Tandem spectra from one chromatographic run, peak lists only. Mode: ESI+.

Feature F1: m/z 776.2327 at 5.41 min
[
* 776.2288;100%
* 371.1005;49%
* 355.0681;46%
* 445.1190;27%
* 429.0862;26%
* 281.0497;21%
* 503.1044;20%
* 341.0167;19%
* 741.1917;19%
* 297.0812;8%
* 223.0620;8%
* 266.9976;7%
* 519.1370;6%
* 389.1120;3%
]

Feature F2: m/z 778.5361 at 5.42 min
[
* 778.5336;100%
* 355.0684;42%
* 371.1028;40%
* 743.1918;39%
* 373.0979;38%
* 357.0683;36%
* 372.1028;27%
* 431.0873;26%
* 447.1188;26%
* 356.0711;25%
* 281.0495;23%
* 505.1076;23%
* 445.1166;19%
* 429.0917;18%
]

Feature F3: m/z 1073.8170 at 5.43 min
[
* 723.5363;100%
* 1073.8053;71%
* 724.5307;24%
* 469.3659;11%
* 664.4866;10%
* 540.4728;7%
]

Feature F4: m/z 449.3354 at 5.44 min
[
* 431.3811;100%
* 59.0623;68%
* 165.0921;15%
* 166.0908;10%
* 167.0966;6%
* 149.0239;5%
]

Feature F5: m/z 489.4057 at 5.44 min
[
* 489.4088;100%
* 428.3624;17%
* 59.0665;8%
* 453.3851;6%
* 59.0601;4%
]

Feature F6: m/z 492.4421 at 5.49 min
[
* 102.1289;100%
* 363.1696;75%
* 475.2970;66%
* 429.3660;44%
* 492.4432;42%
* 419.2375;25%
* 307.1042;14%
* 149.0206;11%
* 251.0491;10%
* 419.2572;9%
* 419.2195;8%
* 431.3842;7%
* 100.1129;6%
* 429.3877;6%
]

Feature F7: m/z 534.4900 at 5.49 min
[
* 88.1139;100%
* 88.0767;7%
* 517.3281;6%
* 517.3923;6%
* 439.1267;4%
]

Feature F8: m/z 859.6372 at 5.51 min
[
* 413.2675;100%
* 797.4814;18%
* 469.3691;15%
* 799.4996;14%
* 799.4745;9%
* 842.6018;8%
* 74.0975;6%
* 469.3206;6%
* 469.3297;5%
]

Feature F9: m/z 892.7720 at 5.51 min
[
* 615.5220;100%
* 614.5177;31%
* 875.5505;31%
* 613.5148;20%
* 429.3694;6%
* 165.0896;4%
]

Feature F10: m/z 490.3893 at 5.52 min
[
* 490.3948;100%
* 100.1132;69%
* 165.0894;26%
* 391.2950;10%
* 149.0280;8%
* 83.0862;7%
]

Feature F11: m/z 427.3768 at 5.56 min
[
* 427.3737;100%
* 185.1213;92%
* 165.0899;21%
* 410.4088;19%
* 139.1089;16%
* 315.2562;15%
* 139.1224;14%
* 59.0627;11%
* 297.2337;11%
* 121.1032;9%
* 203.1052;9%
* 163.1079;8%
* 97.1038;6%
* 88.1134;6%
]

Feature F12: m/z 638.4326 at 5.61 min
[
* 638.4327;100%
* 621.3096;82%
* 88.1137;22%
* 509.1873;19%
* 565.2433;12%
* 453.1259;5%
* 335.1785;4%
]

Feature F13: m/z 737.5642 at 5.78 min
[
* 737.5555;100%
* 678.4832;26%
* 554.4933;18%
* 720.5869;3%
* 619.1658;2%
* 618.1655;2%
* 617.1782;2%
* 184.0703;2%
* 619.1867;2%
* 618.1914;2%
* 678.4484;2%
* 554.5349;2%
* 596.4811;1%
* 146.9780;1%
]

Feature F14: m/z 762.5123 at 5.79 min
[
* 577.5159;100%
* 621.4836;90%
* 184.0729;30%
* 615.1782;8%
* 617.1824;6%
* 704.5253;6%
]

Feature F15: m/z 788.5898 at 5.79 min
[
* 730.5359;100%
* 788.5917;53%
* 603.5303;30%
* 184.0741;12%
]

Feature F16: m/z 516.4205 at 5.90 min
[
* 516.4267;100%
* 355.2870;89%
* 327.2534;47%
* 127.1145;24%
* 155.1437;9%
* 299.2148;6%
* 355.2644;4%
]

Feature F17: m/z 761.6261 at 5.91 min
[
* 703.5728;100%
* 184.0728;26%
* 761.6182;18%
]

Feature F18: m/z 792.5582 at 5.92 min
[
* 792.5526;100%
* 603.5322;88%
* 184.0729;17%
* 775.5463;8%
]

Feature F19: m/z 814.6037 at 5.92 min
[
* 756.5507;100%
* 629.5403;77%
* 184.0728;13%
* 628.5391;13%
* 627.5332;11%
]

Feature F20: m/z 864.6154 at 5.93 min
[
* 806.5644;100%
* 864.6165;28%
* 184.0726;11%
]

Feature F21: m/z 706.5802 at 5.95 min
[
* 706.5804;100%
* 184.0736;28%
* 185.0762;15%
* 186.0784;11%
* 688.5759;2%
* 187.0813;1%
]

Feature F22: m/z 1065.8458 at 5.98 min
[
* 703.5681;100%
* 725.5530;56%
* 1065.8380;53%
* 184.0739;13%
* 666.4827;13%
* 704.5719;8%
* 726.5557;6%
* 542.4891;5%
]

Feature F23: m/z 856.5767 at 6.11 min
[
* 856.5798;100%
* 184.0728;14%
* 579.5303;5%
* 783.5684;3%
* 757.5519;2%
* 839.5662;1%
* 756.5439;1%
* 673.5140;1%
* 358.0710;1%
]

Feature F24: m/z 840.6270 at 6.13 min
[
* 782.5675;100%
* 840.6163;31%
* 184.0725;12%
* 655.5538;9%
]

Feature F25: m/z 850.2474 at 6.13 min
[
* 850.2459;100%
* 355.0692;42%
* 371.1009;29%
* 445.1192;18%
* 429.0889;15%
* 815.2105;15%
* 281.0497;11%
* 341.0182;10%
* 503.1051;5%
* 267.0002;5%
* 297.0829;4%
* 577.1237;4%
* 519.1362;4%
* 223.0632;3%
]

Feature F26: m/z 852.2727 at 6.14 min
[
* 355.0693;100%
* 817.2063;82%
* 371.1001;79%
* 357.0665;73%
* 373.0990;61%
* 356.0712;57%
* 447.1179;55%
* 445.1194;41%
* 429.0890;39%
* 372.1022;39%
* 431.0838;37%
* 281.0492;32%
* 446.1192;29%
* 341.0186;25%
]

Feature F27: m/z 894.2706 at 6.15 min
[
* 894.2694;100%
* 807.5695;66%
* 616.1793;27%
* 617.5357;19%
* 184.0692;11%
* 806.5748;10%
* 371.1024;8%
* 355.0612;6%
* 751.5648;5%
* 59.0661;5%
* 834.5536;4%
* 877.6066;3%
* 804.5464;3%
* 726.5541;3%
]

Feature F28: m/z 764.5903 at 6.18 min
[
* 579.5330;100%
* 706.5374;18%
* 623.5016;16%
* 184.0725;4%
]

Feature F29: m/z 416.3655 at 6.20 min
[
* 416.3634;100%
* 151.0761;18%
* 399.2501;10%
* 150.0662;8%
* 399.3674;8%
* 191.1097;5%
* 399.3358;4%
* 177.0942;3%
* 386.2557;2%
* 399.2034;2%
* 88.1136;2%
* 152.0838;2%
* 178.0874;2%
* 293.1749;2%
]

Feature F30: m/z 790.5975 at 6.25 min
[
* 732.5506;100%
* 184.0727;43%
* 649.5140;36%
* 605.5466;34%
]

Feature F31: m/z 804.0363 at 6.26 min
[
* 783.5744;100%
* 184.0725;64%
* 782.5626;56%
* 784.5682;40%
* 745.4678;22%
* 745.4418;11%
* 623.4924;10%
* 784.5316;7%
* 185.0755;7%
* 621.4918;5%
* 621.4742;5%
* 785.5509;4%
* 783.6690;4%
]

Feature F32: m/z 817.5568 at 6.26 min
[
* 806.5646;100%
* 184.0736;24%
* 769.4734;19%
* 645.4792;18%
* 807.5721;15%
* 808.5708;6%
* 809.5712;5%
]

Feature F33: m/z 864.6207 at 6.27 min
[
* 806.5644;100%
* 864.6166;17%
* 184.0726;11%
]

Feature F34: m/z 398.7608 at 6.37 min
[
* 319.1946;100%
* 398.7611;46%
* 163.0178;8%
* 295.1960;6%
]

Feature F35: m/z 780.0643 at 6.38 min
[
* 759.5687;100%
* 721.4729;62%
* 758.5652;61%
* 597.4811;48%
* 760.5734;47%
* 184.0728;37%
* 575.5012;11%
* 146.9810;5%
* 185.0761;4%
]

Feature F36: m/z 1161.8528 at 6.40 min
[
* 758.5679;100%
* 782.5679;65%
* 759.5738;47%
* 783.5679;37%
* 1161.8391;27%
* 806.5649;24%
* 781.5541;21%
* 808.5854;18%
* 184.0727;17%
* 780.5508;14%
* 807.5739;11%
* 805.5536;9%
* 784.5691;7%
* 760.5656;7%
]

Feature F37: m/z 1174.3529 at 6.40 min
[
* 758.5645;100%
* 808.5825;65%
* 782.5612;58%
* 1174.3464;43%
* 780.5483;33%
* 781.5476;27%
* 832.5749;26%
* 759.5628;24%
* 831.5703;20%
* 830.5692;16%
* 184.0719;16%
* 783.5518;10%
* 810.5725;8%
* 807.5665;8%
]

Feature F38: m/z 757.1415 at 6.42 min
[
* 184.0732;100%
* 754.5351;13%
* 185.0772;9%
* 502.3354;6%
* 732.5572;5%
* 575.5158;4%
* 695.4711;4%
]

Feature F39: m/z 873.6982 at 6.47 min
[
* 758.5673;100%
* 786.5907;12%
* 184.0733;10%
* 873.6972;9%
]

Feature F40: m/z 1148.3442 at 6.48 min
[
* 780.5443;100%
* 758.5667;72%
* 1148.3352;35%
* 781.5530;11%
* 759.5721;9%
* 721.4750;8%
* 184.0731;7%
]

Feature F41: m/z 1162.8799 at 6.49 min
[
* 758.5652;100%
* 759.5698;55%
* 784.5838;40%
* 808.5796;39%
* 782.5628;27%
* 809.5858;20%
* 785.5849;19%
* 184.0729;19%
* 783.5685;14%
* 780.5511;12%
* 781.5481;11%
* 760.5713;9%
* 807.5698;8%
* 806.5487;4%
]

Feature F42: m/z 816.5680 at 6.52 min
[
* 758.5656;100%
* 184.0727;15%
* 631.5620;9%
* 675.5312;5%
]

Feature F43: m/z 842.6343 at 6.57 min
[
* 784.5821;100%
* 842.6312;21%
* 184.0730;12%
]

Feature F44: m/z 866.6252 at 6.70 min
[
* 808.5832;100%
* 866.6335;31%
* 184.0722;10%
]

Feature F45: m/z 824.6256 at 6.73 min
[
* 766.5683;100%
* 184.0724;14%
]

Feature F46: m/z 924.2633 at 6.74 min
[
* 924.2659;100%
* 355.0698;27%
* 371.1003;23%
* 429.0850;17%
* 445.1165;14%
* 889.2273;9%
* 341.0168;8%
* 281.0529;8%
* 266.9958;4%
* 503.1019;3%
* 809.6226;3%
* 341.0300;3%
* 889.1962;2%
* 223.0652;2%
]

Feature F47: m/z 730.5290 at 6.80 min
[
* 589.5153;100%
* 184.0726;44%
* 712.5897;25%
* 712.6188;8%
* 532.5370;6%
* 550.5406;5%
]

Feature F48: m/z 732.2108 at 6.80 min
[
* 184.0727;100%
* 185.0749;10%
]

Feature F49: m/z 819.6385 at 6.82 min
[
* 761.5845;100%
* 184.0727;55%
* 760.5803;10%
* 185.0756;7%
]

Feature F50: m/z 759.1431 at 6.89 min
[
* 184.0726;100%
* 185.0760;12%
* 756.5511;5%
]

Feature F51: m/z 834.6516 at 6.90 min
[
* 184.0720;100%
* 831.9233;10%
* 124.9996;7%
* 524.3680;4%
]

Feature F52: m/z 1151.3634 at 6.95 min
[
* 782.5649;100%
* 760.5829;98%
* 1151.3577;35%
* 810.5911;20%
* 761.5828;16%
* 723.4955;10%
* 783.5612;10%
* 184.0757;8%
* 758.5617;6%
* 734.5710;6%
* 756.5998;5%
* 723.5189;5%
* 756.5504;5%
* 786.6096;4%
]

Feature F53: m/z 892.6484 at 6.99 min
[
* 834.5979;100%
* 707.5952;12%
* 184.0714;10%
* 761.5764;7%
* 832.5610;4%
]

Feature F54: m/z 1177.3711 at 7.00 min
[
* 786.5913;100%
* 810.5978;85%
* 760.5859;50%
* 808.5824;46%
* 782.5538;42%
* 761.5854;27%
* 184.0741;26%
* 811.6027;22%
* 782.5799;21%
* 834.5982;17%
* 832.5823;15%
* 783.5381;13%
* 749.5105;12%
* 758.5464;12%
]

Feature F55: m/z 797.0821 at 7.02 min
[
* 786.5971;100%
* 788.6068;57%
* 184.0725;52%
* 787.6042;47%
* 789.6117;40%
* 783.5789;18%
* 797.0716;18%
* 782.5610;15%
* 760.5655;12%
* 761.6016;10%
* 760.5964;10%
* 655.5541;10%
* 627.5219;9%
* 790.6042;9%
]

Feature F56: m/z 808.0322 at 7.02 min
[
* 787.5997;100%
* 786.5969;71%
* 184.0737;53%
* 788.6036;38%
* 749.5097;26%
* 625.5156;18%
* 603.5285;5%
* 185.0767;5%
]

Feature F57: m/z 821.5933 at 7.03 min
[
* 184.0727;100%
* 810.5951;47%
* 185.0763;14%
* 680.5648;14%
* 811.6014;9%
* 649.5170;9%
* 773.5077;9%
* 786.5977;8%
* 787.6019;6%
* 809.5686;6%
* 774.5059;5%
* 819.0026;5%
* 813.6138;5%
* 808.5888;4%
]

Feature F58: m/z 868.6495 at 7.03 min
[
* 810.5967;100%
* 868.6451;22%
* 184.0730;11%
]

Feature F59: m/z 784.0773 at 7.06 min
[
* 184.0726;100%
* 782.5765;5%
* 760.5899;5%
* 185.0767;4%
]

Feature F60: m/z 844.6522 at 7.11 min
[
* 786.5963;100%
* 844.6451;21%
* 184.0716;12%
]

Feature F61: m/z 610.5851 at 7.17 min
[
* 610.5837;100%
* 575.4927;21%
* 59.0640;11%
* 593.5042;11%
* 313.2728;7%
* 283.2616;7%
* 369.3505;5%
* 337.2661;5%
* 314.2757;4%
* 336.2589;4%
* 312.2610;2%
* 149.1312;2%
* 534.5077;2%
* 311.2613;2%
]

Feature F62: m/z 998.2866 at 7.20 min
[
* 998.2856;100%
* 371.1022;20%
* 355.0710;19%
* 429.0879;17%
* 445.1198;13%
* 963.2496;11%
* 503.1070;7%
* 281.0528;6%
* 341.0190;6%
* 519.1385;3%
* 266.9987;2%
* 415.0350;2%
* 741.1960;2%
* 223.0635;1%
]

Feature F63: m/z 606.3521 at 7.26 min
[
* 279.1138;100%
* 336.1802;89%
* 280.1172;88%
* 335.1768;48%
* 272.2087;45%
* 223.0514;41%
* 271.2052;34%
* 550.2545;32%
* 494.1919;23%
* 224.0543;22%
* 215.1427;18%
* 297.1243;17%
* 343.0861;15%
* 298.1284;15%
]

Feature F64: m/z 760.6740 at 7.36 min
[
* 184.0722;100%
* 185.0754;32%
* 742.6250;11%
* 758.1948;5%
* 124.9999;4%
]

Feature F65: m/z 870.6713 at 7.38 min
[
* 812.6128;100%
* 184.0725;11%
]

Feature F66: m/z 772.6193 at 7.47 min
[
* 772.6148;100%
* 184.0731;19%
* 631.5618;13%
]

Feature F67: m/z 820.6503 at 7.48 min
[
* 762.5969;100%
* 184.0730;19%
]

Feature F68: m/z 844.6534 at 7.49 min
[
* 786.5964;100%
* 184.0730;13%
* 682.6321;13%
* 785.5458;10%
* 784.5781;9%
* 664.6216;5%
]

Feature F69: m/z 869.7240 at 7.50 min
[
* 811.6637;100%
* 184.0727;14%
* 869.7124;12%
]

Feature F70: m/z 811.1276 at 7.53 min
[
* 184.0734;100%
* 751.5201;12%
* 788.6129;12%
* 627.5317;11%
* 752.5247;10%
* 628.5350;6%
* 793.6523;5%
]

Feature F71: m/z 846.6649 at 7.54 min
[
* 788.6132;100%
* 184.0729;13%
]

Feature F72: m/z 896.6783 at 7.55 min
[
* 838.6268;100%
* 184.0738;11%
]

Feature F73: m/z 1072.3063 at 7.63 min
[
* 1072.3042;100%
* 355.0687;13%
* 371.1005;13%
* 445.1188;11%
* 1037.2629;9%
* 429.0884;8%
* 503.1080;5%
* 281.0502;4%
* 341.0152;4%
* 519.1337;2%
* 221.0815;1%
* 267.0021;1%
* 415.0378;1%
* 223.0618;1%
]

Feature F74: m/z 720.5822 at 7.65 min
[
* 720.5787;100%
* 579.5345;62%
* 184.0733;15%
]

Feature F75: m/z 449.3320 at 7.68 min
[
* 449.3372;100%
* 59.0643;63%
* 419.3103;30%
* 410.3058;7%
* 162.9451;4%
* 432.3236;3%
]

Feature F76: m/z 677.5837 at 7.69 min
[
* 677.5800;100%
* 617.1777;25%
* 59.0637;17%
* 579.5333;12%
* 660.5258;3%
* 379.2878;3%
* 380.2843;2%
* 600.4984;1%
* 558.1559;1%
* 616.1835;1%
]

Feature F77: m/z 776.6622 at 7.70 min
[
* 776.6536;100%
* 184.0724;19%
* 185.0755;5%
* 186.0782;4%
* 718.5718;1%
* 385.2736;1%
]

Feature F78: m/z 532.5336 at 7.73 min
[
* 515.4128;100%
* 532.5302;43%
* 329.2134;35%
* 143.0171;23%
* 151.0987;13%
* 347.2261;4%
]

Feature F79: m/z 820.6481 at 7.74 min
[
* 762.6002;100%
* 184.0729;19%
* 761.5426;13%
]

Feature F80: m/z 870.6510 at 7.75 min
[
* 812.6124;100%
* 811.5573;29%
* 184.0721;11%
* 810.6023;9%
* 687.5734;7%
]

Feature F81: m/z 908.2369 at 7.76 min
[
* 908.2353;100%
* 371.0993;24%
* 355.0680;22%
* 445.1183;16%
* 429.0880;11%
* 341.0178;8%
* 281.0496;6%
* 223.0630;3%
* 297.0780;3%
* 519.1332;2%
* 266.9996;2%
* 503.1064;2%
]

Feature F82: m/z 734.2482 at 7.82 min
[
* 616.1749;100%
* 674.2267;19%
* 184.0723;7%
* 734.2505;6%
]

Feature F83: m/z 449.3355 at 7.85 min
[
* 449.3368;100%
* 59.0630;64%
* 419.3086;20%
* 410.3177;9%
* 419.3331;3%
* 162.9448;3%
]

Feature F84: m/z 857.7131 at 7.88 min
[
* 799.6592;100%
* 184.0735;17%
* 813.6738;10%
* 857.7228;8%
* 385.2725;4%
* 840.5968;4%
]

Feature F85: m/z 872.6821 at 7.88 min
[
* 814.6837;100%
* 184.0721;23%
* 813.6813;7%
* 814.6058;5%
]

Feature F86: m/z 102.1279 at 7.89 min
[
* 102.1293;100%
* 60.0483;65%
* 60.0843;18%
* 58.0684;15%
* 74.0995;11%
* 72.0833;3%
* 84.0844;3%
]

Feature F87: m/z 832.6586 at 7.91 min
[
* 832.6557;100%
* 774.6418;14%
* 184.0725;7%
* 773.5099;5%
* 803.1206;4%
* 649.5140;4%
* 472.3502;3%
* 630.6371;3%
* 803.6229;2%
* 361.2723;2%
* 612.5864;2%
* 787.6585;2%
* 815.7027;2%
* 751.5668;1%
]

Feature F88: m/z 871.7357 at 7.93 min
[
* 813.6815;100%
* 184.0730;16%
* 871.7339;14%
]

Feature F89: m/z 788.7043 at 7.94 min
[
* 184.0724;100%
* 185.0757;34%
* 770.6592;11%
* 786.1427;5%
* 124.9996;4%
]

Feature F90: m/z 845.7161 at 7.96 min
[
* 787.6661;100%
* 845.7170;18%
* 184.0731;17%
]

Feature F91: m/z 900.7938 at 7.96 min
[
* 813.6791;100%
* 184.0726;19%
]

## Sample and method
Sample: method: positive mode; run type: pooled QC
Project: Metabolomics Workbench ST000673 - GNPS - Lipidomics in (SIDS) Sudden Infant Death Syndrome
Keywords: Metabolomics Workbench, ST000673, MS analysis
